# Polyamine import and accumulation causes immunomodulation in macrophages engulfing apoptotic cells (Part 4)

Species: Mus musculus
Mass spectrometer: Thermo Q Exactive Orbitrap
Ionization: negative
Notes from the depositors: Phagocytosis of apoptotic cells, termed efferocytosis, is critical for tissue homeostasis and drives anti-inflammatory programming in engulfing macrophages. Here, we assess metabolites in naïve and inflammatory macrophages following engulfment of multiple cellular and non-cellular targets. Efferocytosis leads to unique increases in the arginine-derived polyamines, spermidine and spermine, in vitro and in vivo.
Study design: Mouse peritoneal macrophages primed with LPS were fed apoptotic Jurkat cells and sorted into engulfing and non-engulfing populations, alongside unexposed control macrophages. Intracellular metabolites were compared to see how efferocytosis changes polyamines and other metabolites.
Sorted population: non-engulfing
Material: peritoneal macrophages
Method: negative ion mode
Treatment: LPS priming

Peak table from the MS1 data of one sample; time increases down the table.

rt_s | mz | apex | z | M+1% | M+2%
205 | 183.041 | 3.1e4 | - | - | -
205 | 204.052 | 3.1e4 | - | - | -
205 | 253.095 | 2.2e4 | - | - | -
205 | 256.095 | 2.1e4 | - | - | -
205 | 282.110 | 2.0e4 | - | - | -
205 | 214.109 | 1.7e4 | - | - | -
205 | 181.035 | 1.5e4 | - | - | -
205 | 158.022 | 1.2e4 | - | - | -
205 | 240.100 | 3.9e4 | - | - | -
205 | 227.068 | 3.5e4 | - | - | -
205 | 116.933 | 2.1e4 | - | - | -
205 | 111.038 | 1.6e4 | - | - | -
206 | 108.046 | 3.4e4 | - | - | -
206 | 94.924 | 2.4e4 | - | - | -
206 | 276.100 | 1.6e4 | - | - | -
206 | 146.010 | 1.4e4 | - | - | -
206 | 188.045 | 1.7e4 | - | - | -
207 | 165.004 | 3.0e4 | - | - | -
207 | 189.088 | 2.5e4 | - | - | -
207 | 509.361 | 2.2e4 | - | - | -
207 | 203.068 | 2.2e4 | - | - | -
207 | 188.020 | 2.0e4 | - | - | -
207 | 217.072 | 1.6e4 | - | - | -
207 | 142.040 | 9.1e4 | - | - | -
207 | 319.240 | 4.4e4 | - | - | -
207 | 116.923 | 4.3e4 | - | - | -
207 | 589.517 | 2.8e4 | - | - | -
207 | 213.052 | 2.4e4 | - | - | -
207 | 154.040 | 2.0e4 | - | - | -
207 | 268.095 | 2.0e4 | - | - | -
207 | 248.973 | 1.9e4 | - | - | -
207 | 366.267 | 1.8e4 | - | - | -
207 | 185.070 | 1.8e4 | - | - | -
208 | 567.535 | 1.6e5 | 1 | 36 | -
208 | 314.246 | 2.5e4 | - | - | -
208 | 216.052 | 2.5e4 | - | - | -
208 | 69.016 | 1.9e4 | - | - | -
208 | 613.559 | 1.4e5 | 1 | 42 | -
208 | 329.269 | 7.7e4 | - | - | -
208 | 379.252 | 6.7e4 | - | - | -
